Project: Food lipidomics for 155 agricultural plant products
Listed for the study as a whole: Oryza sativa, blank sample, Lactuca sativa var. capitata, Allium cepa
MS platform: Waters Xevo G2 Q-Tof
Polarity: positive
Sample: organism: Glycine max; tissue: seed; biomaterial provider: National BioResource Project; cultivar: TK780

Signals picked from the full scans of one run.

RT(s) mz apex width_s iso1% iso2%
119 171.1501 9.6e2 6 - -
119 165.0924 8.6e2 4 - -
119 289.1818 5.7e2 3 - -
120 229.1409 1.6e3 4 20 -
120 261.2202 1.3e3 4 - -
120 281.2470 8.3e2 6 - -
120 211.1001 7.6e2 2 - -
120 598.3875 7.1e2 3 - -
120 283.2654 6.3e2 5 - -
120 243.1600 6.2e2 6 - -
120 127.1126 5.9e2 10 - -
120 255.2005 5.9e2 5 - -
120 213.1125 1.0e3 7 - -
120 267.1581 1.0e3 4 - -
120 187.0960 8.1e2 21 - -
120 195.1352 7.2e2 5 - -
120 267.2353 6.6e2 4 - -
121 269.2454 1.5e3 4 - -
121 119.0889 8.4e2 7 - -
121 185.0798 7.0e2 4 - -
121 407.2712 6.3e2 6 - -
121 246.1720 1.0e3 3 - -
121 239.1238 8.0e2 5 - -
121 262.1632 7.1e2 8 - -
121 438.3719 6.9e2 5 - -
121 181.1222 6.5e2 5 - -
121 227.1979 6.4e2 3 - -
121 183.1380 6.1e2 5 - -
121 241.1094 6.1e2 4 - -
121 151.1104 5.7e2 6 - -
122 267.1296 9.2e2 3 - -
122 225.1478 7.0e2 6 - -
122 111.0806 6.8e2 19 - -
122 375.2477 1.1e3 3 - -
122 239.1633 8.2e2 6 - -
122 215.1266 8.1e2 4 - -
122 276.1406 7.8e2 2 - -
122 193.1214 6.4e2 5 - -
123 228.1957 1.8e3 18 - -
123 229.1456 1.2e3 4 - -
123 146.9784 9.8e2 6 - -
123 209.1165 8.1e2 6 - -
123 353.2646 1.4e3 3 - -
123 153.0904 1.0e3 5 - -
123 280.1606 7.3e2 6 - -
123 211.1339 1.8e3 4 - -
123 275.2536 1.2e3 2 - -
123 370.2949 1.2e3 4 - -
123 171.1481 1.1e3 17 - -
123 256.1549 6.2e2 5 - -
123 113.0605 6.1e2 12 - -
124 181.1195 9.4e2 1 - -
124 269.1742 9.4e2 3 - -
124 211.0962 9.3e2 15 - -
124 199.0936 8.2e2 3 - -
124 255.1233 6.3e2 3 - -
124 134.1163 7.9e2 4 - -
124 213.1502 7.2e2 3 - -
124 271.1870 5.8e2 12 - -
124 223.0983 5.7e2 3 - -
124 205.0860 1.6e3 13 - -
124 225.1116 1.2e3 21 - -
124 255.1558 9.5e2 2 - -
124 246.1690 8.6e2 3 - -
124 299.2572 8.5e2 3 - -
124 241.1454 7.4e2 5 - -
125 480.3039 1.6e3 3 27 -
125 260.1475 1.2e3 7 - -
125 157.0855 1.2e3 17 - -
125 482.4092 9.0e2 9 - -
125 251.1291 7.6e2 4 - -
125 305.2448 7.0e2 1 - -
125 215.1613 6.9e2 7 - -
125 173.0835 6.0e2 7 - -
125 271.1905 5.8e2 2 - -
125 302.1968 5.7e2 1 - -
125 391.2819 1.3e3 8 - -
125 267.1544 1.1e3 3 - -
125 155.1050 1.2e3 6 - -
125 253.1410 8.2e2 3 - -
125 227.2014 7.3e2 3 - -
125 185.1165 8.6e2 2 - -
125 319.2868 7.7e2 1 - -
125 171.1337 6.2e2 2 - -
126 251.1546 9.3e2 2 - -
126 229.1423 8.7e2 2 - -
126 270.2486 7.4e2 2 - -
126 195.1245 7.2e2 3 - -
126 243.1214 6.5e2 7 - -
126 213.1130 1.3e3 3 - -
126 288.1794 9.6e2 3 - -
126 482.4019 7.6e2 5 - -
126 119.0892 6.4e2 9 - -
126 169.1238 6.3e2 6 - -
126 526.4250 6.3e2 2 - -
126 289.2665 6.3e2 2 - -
126 171.1003 1.0e3 12 - -
126 239.1295 9.0e2 2 - -
126 255.2332 7.9e2 2 - -
126 127.1112 6.3e2 9 - -
126 155.1098 8.5e2 1 - -
126 185.0825 7.8e2 5 - -
126 213.1432 6.4e2 3 - -
126 828.5343 6.3e2 6 - -
126 229.1062 6.2e2 2 - -
127 830.5526 1.3e3 3 - -
127 274.1663 9.3e2 9 - -
127 195.1027 7.4e2 5 - -
127 199.1704 6.4e2 10 - -
127 377.3214 6.3e2 2 - -
127 312.3593 6.1e2 5 - -
127 244.1553 9.0e2 10 - -
127 223.1336 7.8e2 14 - -
127 146.9790 6.7e2 10 - -
127 183.1355 6.5e2 14 - -
127 262.1605 7.5e2 4 - -
127 392.2926 7.3e2 6 - -
128 392.3096 1.7e3 4 - -
128 267.1583 7.0e2 4 - -
129 227.2016 8.5e2 7 - -
129 253.1381 7.9e2 4 - -
129 193.1237 6.1e2 5 - -
129 246.1752 5.8e2 12 - -
129 457.3980 5.8e2 3 - -
129 213.1525 5.8e2 6 - -
130 211.1323 2.3e3 14 - -
130 428.3737 9.0e2 2 - -
130 412.3799 8.9e2 4 - -
130 256.2333 1.8e3 4 - -
131 830.5436 1.0e3 3 - -
131 646.3202 8.6e2 4 - -
131 275.2580 7.4e2 3 - -
131 1061.6852 2.3e3 3 - -
131 241.1411 9.8e2 9 - -
132 353.3225 1.8e3 7 - -
132 213.1090 1.1e3 3 - -
132 255.1600 9.7e2 11 - -
132 179.0709 7.8e2 9 - -
132 391.2862 7.0e2 4 - -
132 325.2052 6.4e2 5 - -
133 195.1373 7.9e2 8 - -
133 251.1837 7.6e2 5 - -
133 101.0597 7.6e2 6 - -
133 269.1370 7.3e2 7 - -
133 173.0820 5.7e2 6 - -
134 185.1150 1.0e3 6 - -
134 246.1651 7.0e2 5 - -
134 221.1542 5.7e2 4 - -
134 267.1435 8.4e2 4 - -
134 304.1746 7.8e2 5 - -
134 218.1333 7.7e2 3 - -
134 129.1022 7.1e2 13 - -
134 295.1884 6.9e2 6 - -
135 197.1178 1.3e3 12 - -
135 245.1354 7.7e2 6 - -
135 195.1244 7.6e2 5 - -
135 243.1264 7.2e2 6 - -
135 391.2814 1.1e3 4 - -
135 171.1038 8.2e2 10 - -
135 283.2668 5.8e2 7 - -
135 121.1227 5.8e2 13 - -
136 115.0758 1.1e3 9 - -
136 213.1128 1.1e3 4 - -
136 137.0958 7.5e2 5 - -
136 135.1026 7.0e2 4 - -
136 151.0959 6.9e2 7 - -
137 139.0508 1.0e3 3 - -
137 251.1874 8.3e2 5 - -
137 814.5693 1.7e3 4 - -
137 262.1642 1.2e3 4 - -
137 815.5486 1.1e3 1 - -
137 169.1167 8.3e2 3 - -
137 269.1406 7.6e2 4 - -
137 297.2414 7.4e2 2 - -
137 130.1588 6.9e2 4 - -
137 181.1233 6.8e2 5 - -
137 255.1970 6.5e2 3 - -
137 812.5397 1.4e3 5 49 -
137 244.1531 9.4e2 1 - -
137 197.1550 8.0e2 3 - -
137 223.1684 7.0e2 3 - -
137 267.1237 6.4e2 5 - -
138 269.1360 9.3e2 5 - -
138 179.1076 8.3e2 3 - -
138 199.1675 6.5e2 4 - -
138 121.0991 6.2e2 1 - -
138 229.1424 1.5e3 8 - -
138 153.0890 7.4e2 9 - -
138 246.1717 7.0e2 1 - -
138 213.1509 6.6e2 4 - -
138 524.3826 5.9e2 2 - -
138 650.4376 2.1e3 2 28 -
138 155.1071 1.3e3 14 - -
138 199.0952 1.0e3 7 - -
138 239.1274 9.8e2 9 - -
138 243.1201 8.3e2 4 - -
138 123.1158 7.1e2 6 - -
138 188.9574 1.8e3 12 - -
138 253.1409 8.8e2 4 - -
138 107.0714 6.2e2 14 - -
138 185.0856 6.0e2 5 - -
139 391.2840 1.0e3 1 - -
139 262.1617 9.8e2 2 - -
139 271.1901 6.0e2 7 - -
139 830.5468 9.8e2 3 - -
139 260.1483 9.4e2 5 - -
139 288.1826 8.2e2 1 - -
139 283.1538 7.8e2 5 - -
139 181.0853 6.5e2 8 - -
139 255.1608 1.1e3 3 - -
139 195.1363 6.4e2 2 - -
140 225.1110 1.1e3 4 - -
140 129.1005 9.2e2 2 - -
140 218.1375 7.2e2 10 - -
140 153.0926 7.1e2 4 - -
140 245.1409 7.0e2 10 - -
140 810.5095 6.9e2 7 - -
140 300.2859 1.8e3 2 - -
140 255.1567 1.2e3 4 - -
140 267.1572 8.9e2 2 - -
140 101.0584 7.1e2 7 - -
140 199.1008 6.0e2 3 - -
140 171.1388 8.8e2 2 - -
140 275.2546 8.5e2 2 - -
140 220.1524 8.0e2 2 - -
140 244.1528 7.7e2 3 - -
140 201.1056 7.6e2 2 - -
140 258.1347 6.7e2 3 - -
140 263.2370 2.2e3 3 - -
140 337.2683 1.3e3 2 - -
140 251.1811 1.1e3 2 - -
140 187.1314 8.2e2 1 - -
140 830.5550 7.4e2 5 - -
141 318.1856 1.1e3 3 - -
141 243.1239 9.8e2 7 - -
141 241.1457 8.1e2 11 - -
141 228.1312 8.1e2 10 - -
141 271.1557 7.7e2 2 - -
141 245.2235 7.6e2 1 - -
141 199.1307 6.7e2 5 - -
141 187.0924 6.5e2 2 - -
141 393.2418 2.0e3 3 - -
141 814.5570 1.6e3 8 59 30
141 146.9804 6.9e2 10 - -
141 179.1050 6.9e2 12 - -
141 213.1442 6.8e2 2 - -
141 246.1690 8.4e2 4 - -
141 141.1275 7.4e2 2 - -
141 255.1259 5.7e2 3 - -
141 311.2946 1.1e3 10 - -
141 391.2795 1.1e3 4 - -
141 283.2606 9.5e2 14 - -
141 269.1747 7.5e2 5 - -
141 422.2802 6.6e2 2 - -
142 353.3364 1.3e3 3 - -
142 239.1267 1.0e3 2 - -
142 199.1739 5.9e2 3 - -
142 846.5417 1.2e3 6 - -
142 567.3742 8.7e2 3 - -
142 367.2162 6.2e2 1 - -
142 237.1491 7.4e2 5 - -
142 173.0813 5.9e2 5 - -
143 227.1992 1.4e3 3 - -
143 144.9795 1.3e3 2 - -
143 139.0502 1.1e3 5 - -
143 171.1010 9.9e2 7 - -
143 193.1213 7.2e2 9 - -
143 295.1576 6.5e2 2 - -
143 253.1801 5.7e2 7 - -
143 580.3959 8.8e2 2 - -
143 281.2501 7.4e2 1 - -
143 111.0788 7.3e2 3 - -
143 115.0725 6.1e2 3 - -
143 141.0910 1.1e3 14 - -
143 676.4541 9.5e2 4 - -
143 677.4607 8.2e2 2 - -
143 195.1028 8.0e2 7 - -
143 229.1082 7.4e2 3 - -
143 228.1285 6.8e2 2 - -
143 169.1199 5.7e2 3 - -
144 812.5382 9.9e2 4 - -
144 262.1633 9.1e2 15 - -
144 239.1290 8.3e2 6 - -
144 295.1788 6.3e2 2 - -
144 274.1673 5.8e2 5 - -
144 188.9587 1.4e3 2 - -
144 195.1406 1.1e3 5 - -
144 391.2883 1.1e3 4 - -
144 241.1415 1.0e3 9 - -
144 714.4571 9.6e2 5 - -
144 255.1947 8.5e2 3 - -
144 253.1816 6.7e2 4 - -
144 151.0966 6.2e2 3 - -
144 832.5742 5.9e2 3 - -
144 420.3330 5.7e2 3 - -
144 251.1806 1.5e3 2 - -
144 267.1158 1.4e3 3 - -
144 209.1177 1.0e3 28 - -
144 119.0878 7.1e2 6 - -
144 171.1482 1.4e3 3 - -
145 197.1172 1.2e3 5 - -
145 318.1821 9.3e2 2 - -
146 244.1511 1.4e3 4 - -
146 157.0833 7.0e2 4 - -
146 188.9549 1.0e3 3 - -
146 195.1198 9.4e2 3 - -
146 215.1283 7.3e2 5 - -
146 127.1113 6.5e2 8 - -
146 246.1377 6.3e2 3 - -
147 354.3464 9.5e2 3 - -
147 246.1706 7.6e2 6 - -
147 205.0870 1.3e3 9 - -
147 181.0849 7.3e2 5 - -
147 139.0723 7.2e2 4 - -
147 109.0656 6.5e2 4 - -
147 150.0259 6.3e2 2 - -
148 280.1646 7.4e2 8 - -
148 274.1597 5.8e2 5 - -
148 229.1456 1.1e3 4 - -
148 482.3260 1.1e3 1 - -
148 326.3038 1.0e3 3 - -
148 566.3663 1.0e3 2 - -
148 239.1546 6.8e2 2 - -
148 293.1760 5.7e2 4 - -
148 391.2815 1.6e3 3 - -
148 205.0927 1.2e3 2 - -
148 201.1110 1.0e3 7 - -
148 276.1411 6.8e2 2 - -
148 123.1163 6.4e2 5 - -
148 808.5652 1.8e3 3 - -
148 229.1075 1.3e3 1 - -
148 251.1845 1.3e3 8 - -
148 225.1480 8.9e2 3 - -
148 245.1379 7.9e2 1 - -
148 269.1369 6.8e2 2 - -
148 146.9812 6.6e2 8 - -
148 281.2478 6.2e2 4 - -
148 193.1210 6.0e2 4 - -
148 311.1822 5.9e2 1 - -
149 187.1329 9.7e2 2 - -
149 139.0494 9.0e2 3 - -
149 253.1105 7.2e2 2 - -
149 228.1990 1.9e3 2 - -
149 253.1437 1.3e3 12 - -
149 213.1473 1.1e3 9 - -
149 239.1637 9.3e2 2 - -
150 353.3378 1.4e3 6 - -
150 171.1522 8.3e2 2 - -
150 283.2618 8.6e2 7 - -
150 195.1380 7.1e2 4 - -
150 237.1510 6.6e2 9 - -
150 311.2915 9.1e2 3 - -
150 211.0970 7.9e2 3 - -
150 271.1515 7.0e2 10 - -
150 229.1462 6.9e2 2 - -
150 123.0807 1.5e3 22 - -
150 171.1011 1.3e3 9 - -
150 205.0854 1.1e3 8 - -
150 121.1220 8.9e2 2 - -
150 119.0897 7.9e2 5 - -
151 228.1955 2.5e3 14 - -
151 353.3438 1.6e3 2 - -
151 302.1962 9.6e2 1 - -
151 111.0795 8.4e2 3 - -
151 355.3427 8.2e2 1 - -
151 223.1327 6.8e2 5 - -
151 213.1521 5.9e2 4 - -
151 265.1395 5.9e2 1 - -
151 285.1669 6.1e2 2 - -
151 243.1582 5.8e2 2 - -
151 144.9847 1.2e3 1 - -
151 283.1540 8.7e2 2 - -
151 195.1463 7.5e2 2 - -
151 199.1688 7.1e2 3 - -
151 271.1558 5.8e2 2 - -
151 149.9313 2.2e3 12 - -
151 566.3836 8.5e2 6 - -
151 121.1026 7.4e2 1 - -
152 239.1266 7.8e2 12 - -
152 213.1054 1.0e3 2 - -
152 255.1935 5.9e2 4 - -
152 188.9589 1.4e3 3 - -
152 271.2749 1.1e3 2 - -
152 354.3390 1.8e3 4 - -
152 229.1427 1.5e3 8 - -
152 171.1490 1.3e3 15 - -
152 244.1533 7.0e2 3 - -
152 187.1285 7.0e2 3 - -
152 227.1694 7.0e2 2 - -
152 353.3298 5.7e2 3 - -
153 600.4193 1.7e3 2 - -
153 601.4185 1.1e3 3 - -
153 241.1428 8.0e2 3 - -
153 227.2006 7.4e2 6 - -
153 814.5666 6.7e2 4 - -
153 243.1151 6.2e2 2 - -
153 185.0806 6.1e2 6 - -
153 353.2625 1.2e3 4 - -
153 304.1746 1.1e3 4 - -
153 331.2869 8.3e2 3 - -
